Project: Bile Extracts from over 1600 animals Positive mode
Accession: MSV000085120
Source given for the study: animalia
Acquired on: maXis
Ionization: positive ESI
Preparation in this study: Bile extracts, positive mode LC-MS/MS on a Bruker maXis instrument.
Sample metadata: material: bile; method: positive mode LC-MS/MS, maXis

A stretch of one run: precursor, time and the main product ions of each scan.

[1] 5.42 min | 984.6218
184.0708:30;383.3308:38;412.2833:62;413.2769:13;414.3004:50;415.3020:23;428.3146:30;430.2960:30;432.3104:40;433.3131:14;436.3809:33;441.3371:26;448.3116:12;450.3221:15;468.3055:100;469.3130:30;472.3012:44;473.3086:13

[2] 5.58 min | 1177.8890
339.2670:3;357.2767:100;358.2798:26;359.2833:3;375.2872:14;376.2910:4;785.5926:3

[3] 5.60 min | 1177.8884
339.2677:4;357.2767:100;358.2806:27;359.2838:4;375.2876:11;376.2904:3

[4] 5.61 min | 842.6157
149.1314:4;157.0851:13;163.1477:3;201.1645:8;215.1790:7;257.2294:4;323.2655:4;339.2614:9;357.2794:10;397.3094:29;398.3158:9;414.2983:64;415.3181:100;416.3217:30;432.3086:16;433.2771:4;433.3074:5;451.3397:3

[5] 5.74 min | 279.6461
104.1057:19;112.9886:7;124.9966:6;131.0020:12;149.0089:14;167.0188:11;181.0241:5;184.0723:100;185.0709:6;190.9604:6;192.9567:6;210.9679:5;216.9776:27;224.1006:4;228.9784:22;240.0968:11;246.9875:6;258.0372:11

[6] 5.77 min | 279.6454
104.1063:24;109.1017:5;112.9909:15;124.9993:18;149.0105:23;166.0602:5;167.0232:10;172.9505:5;184.0727:100;185.0752:6;190.9620:15;216.9764:35;228.9794:19;240.1022:19;246.9900:5;250.1002:5;254.9884:5;277.2155:5

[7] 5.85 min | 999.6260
104.1046:6;184.0719:47;255.2098:6;365.3177:38;366.3218:13;367.3331:40;368.3344:9;383.3291:100;384.3325:30;385.3408:25;386.3443:5;401.3395:4;464.2805:14;465.2970:11;478.3261:4;496.3376:87;497.3412:35;498.3406:8

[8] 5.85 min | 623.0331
287.9463:6;289.9438:11;331.9537:14;351.9606:10;361.2767:6;393.9688:23;395.9641:5;413.9733:15;415.9698:13;455.9841:24;457.9850:7;475.9966:24;477.9887:41;540.0054:100;541.0034:12;557.2764:5;558.0184:34;623.0298:99

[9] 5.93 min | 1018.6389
104.1050:14;184.0720:41;367.3337:7;368.3382:3;385.3452:4;425.3386:4;443.3490:5;459.2468:19;460.2508:4;496.3403:24;497.3384:8;518.3200:100;519.3229:25;520.3299:8;522.3543:19;523.3517:3;545.2872:2;632.2490:2

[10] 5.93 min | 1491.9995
496.3381:100;497.3397:15;991.6750:15;992.6815:9;993.6780:3

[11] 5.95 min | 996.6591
104.1065:10;184.0724:25;367.3342:10;385.3438:8;464.2815:2;465.3018:5;478.3288:6;496.3384:100;497.3421:25;498.3448:5

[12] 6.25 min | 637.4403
104.1062:3;125.0002:3;184.0725:35;258.1063:3;317.2063:100;318.2088:23;319.2158:4;321.2382:4;325.2110:9;326.2040:3;337.2083:9;339.1901:13;340.1909:3;341.2102:7;343.2218:61;344.2288:12;345.2313:4;355.2123:4

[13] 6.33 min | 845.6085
104.1068:2;146.9800:44;164.9953:2;184.0690:7;341.3033:22;342.3098:8;414.2977:3;487.2775:79;488.2808:24;489.2849:6;546.3503:100;547.3548:39;548.3601:11

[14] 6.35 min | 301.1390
104.1082:6;131.0829:8;136.9276:22;154.9453:15;172.9504:31;183.1106:8;184.0710:35;190.9229:7;190.9626:100;192.9570:15;208.9738:10;210.9648:25;213.9766:8;216.9804:7;228.9785:55;240.1023:7;246.9888:25;269.9879:8

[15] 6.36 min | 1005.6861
104.1053:7;184.0718:60;185.0748:4;341.3047:3;504.3076:4;506.3597:4;522.3547:3;524.3676:100;525.3712:31;526.2881:3;526.3765:5;546.3502:3

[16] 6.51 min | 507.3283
104.1058:10;105.0323:1;111.0424:1;112.0521:1;117.0697:1;124.9970:1;127.0346:1;155.0670:2;171.0571:1;184.0731:17;238.1232:2;243.1197:1;341.2993:1;367.3252:1;381.1874:2;421.2181:2;461.2458:1;507.3282:100

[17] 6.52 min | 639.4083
184.0721:100;185.0744:6;639.4072:79

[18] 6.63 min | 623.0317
184.0738:13;269.9359:7;283.0215:5;290.9273:7;331.9331:6;331.9582:12;351.9581:10;393.9651:21;413.9725:13;415.9732:14;455.9388:7;455.9911:17;475.9923:18;477.9843:42;540.0060:100;541.0082:15;558.0184:31;623.0309:91

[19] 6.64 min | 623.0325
184.0742:14;283.0183:8;289.9361:7;291.9269:7;331.9507:12;341.3010:7;351.9557:9;393.9694:20;395.9685:8;413.9763:13;415.9702:11;455.9837:18;475.9883:23;477.9887:38;540.0064:100;541.0099:11;558.0220:40;623.0308:89

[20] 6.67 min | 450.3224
133.0988:22;149.1281:27;158.0786:40;161.1283:29;175.1433:39;184.0731:62;189.1254:25;189.1673:26;201.1655:50;211.1489:27;213.1662:35;215.1774:42;252.1543:24;321.2546:47;339.2668:84;340.2738:29;414.2974:100;415.3025:34

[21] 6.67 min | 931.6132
175.1447:6;184.0715:10;201.1624:5;208.0641:4;215.1808:4;321.2602:7;339.2710:14;414.2981:65;415.3016:15;432.3080:10;464.2831:100;465.2857:30;466.2855:11;877.5740:8;878.5688:4;895.5905:8;896.5790:6;913.5914:5

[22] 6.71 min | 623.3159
184.0718:100;185.0769:9;265.0063:21;283.0188:41;331.9533:9;341.3051:39;342.3099:10;393.9698:16;413.9708:9;415.9696:10;443.2539:23;455.9850:11;461.2600:13;475.9962:17;477.9903:23;540.0072:54;558.0210:24;623.3140:39

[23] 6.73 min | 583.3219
98.9790:19;109.1048:6;123.1110:7;155.0070:100;182.0758:7;184.0724:44;194.1908:6;195.0014:7;267.2642:12;341.3012:40;342.3105:8;369.3543:13;370.3502:6;478.3296:9;541.2802:9;581.2874:6;581.4860:9;581.5604:13

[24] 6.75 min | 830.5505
146.9832:6;184.0731:30;513.3486:6;514.3586:3;515.2346:3;529.2106:4;647.4836:100;648.4891:47;649.3995:2;649.4708:6;649.5016:9;650.4857:2;771.2916:3;771.4748:67;772.3201:2;772.4839:28;773.4771:8;830.5530:51

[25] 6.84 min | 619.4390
184.0722:11;287.9439:5;289.9396:3;331.9509:6;351.9540:5;353.9510:3;373.9642:3;393.9752:11;413.9759:8;415.9695:5;455.9886:10;457.9882:3;475.9976:14;477.9883:21;540.0057:52;541.0165:6;558.0148:16;619.4395:100

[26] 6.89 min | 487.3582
137.0435:3;184.0725:11;185.0754:1;285.2519:1;305.1524:2;413.2994:1;447.0272:1;484.4093:1;487.3606:100

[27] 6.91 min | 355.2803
95.0865:8;109.0980:6;119.0331:3;123.0761:3;135.0893:3;147.0966:3;147.1132:5;149.1195:3;161.1282:4;175.1360:5;184.0746:7;245.2276:4;246.1881:3;263.2349:8;301.2248:4;303.1936:7;335.1564:3;355.2802:100

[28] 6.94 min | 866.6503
158.0795:6;184.0722:12;201.1620:7;253.1909:7;255.2110:5;257.2261:5;321.2571:6;339.2668:13;363.3024:30;364.3066:10;365.3163:6;381.3140:30;382.3167:9;399.3247:6;412.2844:11;414.2983:100;415.3026:26;432.3073:12

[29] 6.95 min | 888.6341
105.1086:3;184.0248:3;184.0725:53;361.2365:3;444.2646:3;457.3216:6;458.3340:4;472.3009:15;473.3052:4;487.2654:3;488.2525:5;488.2838:5;489.3048:4;705.5230:3;885.6069:4;886.5670:10;886.6160:11;888.6401:100

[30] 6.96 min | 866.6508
161.1313:8;184.0724:12;255.2071:12;337.2511:21;363.3026:13;365.3182:50;366.3210:14;381.3137:10;383.3285:33;384.3314:8;412.2817:100;413.2853:29;414.2962:45;415.3024:12;430.2915:36;431.2952:9;432.3074:9;448.3050:10

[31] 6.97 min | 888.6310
104.1087:1;184.0738:14;366.3307:1;414.2966:1;449.2728:1;452.3293:1;453.2525:1;457.3275:1;470.2868:1;472.2817:2;473.3163:1;475.3471:1;487.2946:1;488.2989:9;489.3132:2;522.2406:1;886.6289:2;888.6330:100

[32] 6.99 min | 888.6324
184.0737:7;365.3206:1;384.3318:1;412.2851:1;413.2940:1;468.2487:1;487.2499:1;488.2957:7;489.3030:2;490.3035:1;504.2608:1;522.2786:1;540.2817:1;886.6231:1;888.6332:100

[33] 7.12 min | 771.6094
184.0749:8;353.2643:100;354.2661:20;355.2712:3;439.3239:3;441.3285:41;442.3387:11;459.3357:4

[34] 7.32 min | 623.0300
184.0679:7;289.9367:6;329.9568:7;331.9506:19;351.9565:8;393.9722:19;413.9759:16;415.9636:18;455.9869:17;457.9880:7;475.9893:15;477.9821:35;478.9816:9;539.8994:9;540.0019:100;541.0118:15;558.0162:29;623.0353:90

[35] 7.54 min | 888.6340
184.0751:51;339.2703:3;415.3151:2;472.3085:7;473.2957:2;487.2788:2;508.2174:2;701.5399:4;702.5224:2;703.5366:6;705.5480:2;826.5101:3;827.3987:2;827.5258:3;885.6013:3;886.5605:4;886.6093:9;888.6366:100

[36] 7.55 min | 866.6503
109.1009:8;184.0728:100;185.0684:9;337.2499:13;339.2698:14;363.3040:27;364.3169:11;365.3160:29;381.3144:45;382.3154:12;383.3247:17;412.2880:62;413.2863:9;414.2995:58;415.3026:17;430.2878:31;431.2967:9;432.3071:11

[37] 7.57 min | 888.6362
184.0718:8;339.2161:3;357.2340:2;472.2986:2;488.2997:4;489.3010:2;701.5199:2;702.5235:2;703.5460:4;704.5492:2;705.5226:1;825.5192:2;826.5318:2;827.5378:3;829.4894:1;885.6006:2;886.6224:6;888.6332:100

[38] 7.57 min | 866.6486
184.0721:86;337.2524:26;365.3165:29;381.3134:30;383.3320:18;412.2817:100;413.2863:19;414.2955:19;430.2917:43;431.2994:15;681.4763:12;685.5070:26;686.5132:11;687.5185:13;805.4904:10;807.5019:9;809.5006:28;811.5063:15

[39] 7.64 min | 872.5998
146.9814:5;184.0716:33;412.2876:3;685.5254:2;686.5056:3;687.5133:8;688.5187:3;689.5319:100;690.5385:45;691.5427:15;811.5054:4;813.5240:65;814.5285:32;815.5146:6;868.5965:3;869.6150:3;870.5853:3;872.6005:42

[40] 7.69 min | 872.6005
146.9783:6;184.0729:40;381.2916:3;414.2973:4;529.2358:3;689.3465:2;689.5311:100;690.5358:50;691.5372:11;692.5435:3;813.3158:3;813.5261:89;814.3368:3;814.5311:42;815.4733:4;815.5438:8;816.5248:3;872.5995:55

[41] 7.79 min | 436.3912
109.0646:4;163.0208:4;167.1071:4;184.0704:19;192.1364:4;296.2202:4;303.1234:4;332.3123:5;341.3121:6;434.3758:6;436.3908:100

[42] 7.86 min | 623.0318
289.9414:11;290.9301:11;309.9497:8;311.9503:8;331.9583:15;351.9592:10;353.9541:10;393.9715:32;413.9773:17;415.9751:8;455.9826:23;457.9788:11;475.9917:25;477.9857:35;540.0040:100;541.0129:20;558.0109:35;623.0324:65

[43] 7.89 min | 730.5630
158.0804:28;159.1135:7;161.1335:11;173.1288:9;175.1456:7;184.0709:85;197.1270:9;199.1461:12;213.1622:10;304.1907:8;319.2356:22;320.2423:7;327.2259:10;337.2517:52;338.2553:14;412.2814:100;413.2849:31;430.2905:8

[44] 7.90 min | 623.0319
184.0725:11;204.9756:6;287.9428:8;289.9380:9;327.2173:8;331.9531:18;351.9651:14;393.9659:22;413.9796:15;415.9786:17;455.9887:23;475.9905:17;477.9960:38;540.0070:100;541.0052:23;558.0179:34;559.0191:8;623.0314:98

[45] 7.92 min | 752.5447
184.0718:41;200.9455:6;226.9375:5;389.3215:6;395.2571:10;411.8906:5;412.2821:6;454.2802:7;468.2756:8;470.2832:100;471.2430:8;471.2903:41;472.2534:6;472.3036:10;570.5251:7;749.5153:8;750.5259:6;752.5447:70

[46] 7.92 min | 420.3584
95.0913:2;120.0781:2;146.9832:10;147.1141:2;165.1690:2;182.0830:2;184.0735:3;189.0994:2;193.0790:2;221.0471:3;253.0655:2;282.1815:2;321.0880:5;321.1411:4;420.3613:100

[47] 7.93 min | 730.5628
158.0796:13;161.1340:5;171.1175:4;173.1266:5;184.0722:100;185.0786:4;199.1490:6;225.1614:4;228.1497:4;292.1895:4;295.2446:4;319.2357:6;330.1719:4;337.2497:13;338.2545:5;412.2823:22;413.2925:8;434.2749:4

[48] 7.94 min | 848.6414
149.1307:7;184.0729:100;213.1599:6;219.1748:6;231.1767:9;255.2084:13;339.2666:10;363.2998:12;365.3198:16;381.3139:34;382.3134:13;383.3261:10;412.2860:12;414.3011:51;415.3008:13;428.2757:13;429.2823:6;432.3097:6

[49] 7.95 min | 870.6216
184.0729:57;365.2880:4;365.3198:8;383.3194:4;412.2831:13;413.2857:7;414.2862:6;430.2897:6;468.2594:6;470.2877:4;472.2904:7;473.3090:5;488.2976:16;689.5410:16;690.5345:7;813.5300:8;868.5950:35;870.6233:100

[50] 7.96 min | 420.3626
146.9841:6;149.1380:3;177.0083:2;180.9924:2;203.0343:3;221.0513:6;321.1344:9;322.1518:3;420.3621:100

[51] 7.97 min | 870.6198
184.0717:26;412.2691:3;412.2993:2;467.2841:3;468.2728:4;472.3016:4;473.3026:2;488.2963:5;687.4921:4;688.5019:4;689.5349:25;690.5219:9;811.4967:6;813.4028:3;813.5239:23;814.5169:9;868.6123:28;870.6257:100

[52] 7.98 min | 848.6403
184.0717:100;185.0748:9;339.2718:7;365.3139:9;381.3143:21;412.2823:8;414.2993:47;415.2979:8;423.3236:17;428.2798:24;429.2835:11;449.3195:8;663.4974:27;664.4934:12;665.5051:11;667.5215:8;787.4833:8;846.5513:7

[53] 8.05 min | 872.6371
184.0710:3;472.3017:8;473.3045:2;689.5350:2;690.5297:1;813.4304:1;813.5283:2;814.5264:1;870.6199:1;872.6379:100

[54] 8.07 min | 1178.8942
184.0683:4;329.2470:3;365.3168:3;414.2959:5;433.3049:2;634.0148:3;670.2020:3;831.5964:2;831.6606:2;872.4794:8;872.6420:100;873.2521:3;873.4628:4;873.6429:53;874.6448:17;875.6389:4;1178.8906:23

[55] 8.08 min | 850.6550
158.0795:4;175.1482:3;184.0730:4;201.1630:6;215.1785:4;255.2080:9;321.2563:5;339.2661:12;340.2692:3;365.3177:33;366.3206:10;383.3275:20;384.3308:5;414.2970:100;415.3014:29;416.3059:5;432.3088:13;433.3107:3

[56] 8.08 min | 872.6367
184.0714:5;185.0777:1;472.3009:8;473.3045:3;689.5359:1;690.5295:1;813.5181:1;872.6376:100

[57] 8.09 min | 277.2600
95.0569:100;108.0648:44;191.0780:25;192.0888:45;220.1672:31;233.1347:32

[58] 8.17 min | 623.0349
184.0668:7;290.9260:10;331.9517:17;349.9637:8;351.9600:8;393.9640:18;413.9782:11;415.9723:17;455.9868:23;475.9913:19;477.9898:49;539.9121:8;540.0024:100;540.9772:12;541.0219:17;558.0173:27;559.0369:7;623.0303:100

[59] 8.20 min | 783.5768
184.0723:35;301.1397:4;302.1432:2;393.2953:100;394.2939:25;395.3026:5;413.2621:49;414.2631:14

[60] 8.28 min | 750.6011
158.9583:4;184.0725:18;226.9440:2;301.1151:3;301.1410:12;302.1484:5;344.2670:2;360.3285:4;379.3301:2;413.1603:3;413.2643:100;414.2058:5;414.2558:20;415.2378:2;415.3483:3;470.2838:10;544.2742:4;570.5331:3

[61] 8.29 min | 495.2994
105.1108:3;125.0017:4;157.0695:3;184.0711:23;185.0761:4;226.2297:4;226.2544:4;226.9439:3;254.2783:5;330.3181:3;334.1510:3;360.3218:3;457.3536:3;478.3348:3;492.2864:3;493.3663:3;495.2960:100

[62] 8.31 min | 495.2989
104.0992:5;125.0035:5;158.9642:11;177.1223:5;184.0686:55;184.8842:6;217.0660:5;226.2281:7;226.2503:6;227.2579:11;242.8391:5;254.2679:9;313.2745:7;493.3886:7;495.2964:100

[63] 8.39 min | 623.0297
289.9427:10;290.9213:10;292.9300:11;331.9536:11;351.9536:15;353.9605:11;393.9688:16;413.9760:14;415.9774:13;455.9873:18;475.9948:27;477.9798:31;478.9766:11;494.2709:10;540.0039:100;541.0044:22;558.0199:48;623.0373:98

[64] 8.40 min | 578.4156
107.0823:3;121.0636:4;122.0581:4;161.1187:2;180.1483:2;241.0666:2;243.1408:2;276.1953:17;298.1714:28;299.1802:2;346.7868:2;461.2445:2;510.2762:4;516.4799:2;575.3683:2;576.4203:4;578.4177:100

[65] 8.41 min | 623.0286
184.0771:7;248.9764:8;291.9299:10;329.9659:7;331.9327:11;333.9463:8;393.9748:12;413.9785:11;414.9598:7;415.9693:11;455.9816:15;457.9665:11;475.9860:14;477.9878:31;540.0102:100;541.0050:7;558.0123:19;623.0353:63

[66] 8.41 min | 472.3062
135.0017:7;200.9492:19;401.2999:11;429.2507:13;429.2722:15;430.2827:7;454.3068:6;469.3449:6;469.3897:6;470.2892:9;470.3706:13;472.3020:100

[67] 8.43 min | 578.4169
105.0607:1;121.0488:1;121.0623:3;135.0811:2;139.1145:2;149.0881:1;156.0136:1;163.1139:1;175.1466:1;239.0954:1;247.2407:1;250.2254:1;276.1926:15;277.2018:3;298.1758:33;299.1839:5;300.1882:1;578.4193:100

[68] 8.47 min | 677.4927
158.9653:3;171.1293:4;184.0731:38;185.0783:5;200.9539:28;215.0922:3;217.0726:5;226.9358:3;243.1051:4;336.9262:5;357.1956:3;394.2201:3;487.2360:3;545.2245:3;674.4182:3;674.5020:3;675.5186:7;677.4933:100

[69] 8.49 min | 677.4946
158.9638:3;184.0718:26;184.8896:3;185.0763:3;200.9125:4;200.9490:19;264.2662:3;268.9344:2;336.9279:6;378.3068:2;393.2525:3;544.2672:5;545.2925:2;639.4408:2;641.4333:3;674.5005:11;675.4721:5;677.4935:100

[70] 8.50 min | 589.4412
158.9671:2;171.0657:3;186.0772:2;195.0955:2;200.9462:2;201.0540:2;221.1158:4;250.1744:2;252.8748:4;317.1992:3;317.9106:2;335.1961:6;335.2224:9;336.2278:2;463.2998:5;587.4506:2;587.5424:4;589.4422:100

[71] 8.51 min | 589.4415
127.0106:3;127.0384:5;184.8955:3;188.0659:3;190.9221:3;195.1048:2;215.1006:2;216.9177:3;250.1766:10;251.1769:3;252.8749:3;317.1966:2;335.1655:3;335.2175:3;463.2933:6;587.3580:3;587.4029:2;589.4431:100

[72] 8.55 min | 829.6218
146.9829:6;184.0728:100;185.0776:11;203.1474:4;216.9189:6;226.9481:16;339.2744:4;365.3216:4;379.2964:30;380.2989:9;414.3052:15;415.2940:12;420.8616:4;441.3019:4;488.8739:4;825.5870:4;826.4843:5;827.4827:5

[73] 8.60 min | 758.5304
146.9848:5;158.9622:5;184.0721:32;216.9176:7;218.9234:4;226.9506:16;294.9235:5;341.2071:4;352.8972:6;436.2849:4;454.1722:8;454.2904:100;455.2996:24;456.2988:4;464.2892:8;494.2814:4;573.4933:5;758.5292:56

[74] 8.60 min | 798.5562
146.9817:11;184.0718:100;185.0729:3;226.9501:5;486.2646:5;544.2455:3;544.2739:3;613.4802:9;614.4794:5;615.4952:14;616.4717:5;616.5030:7;617.5020:4;737.4669:4;739.4910:11;740.4985:4;796.5283:5;798.5578:9
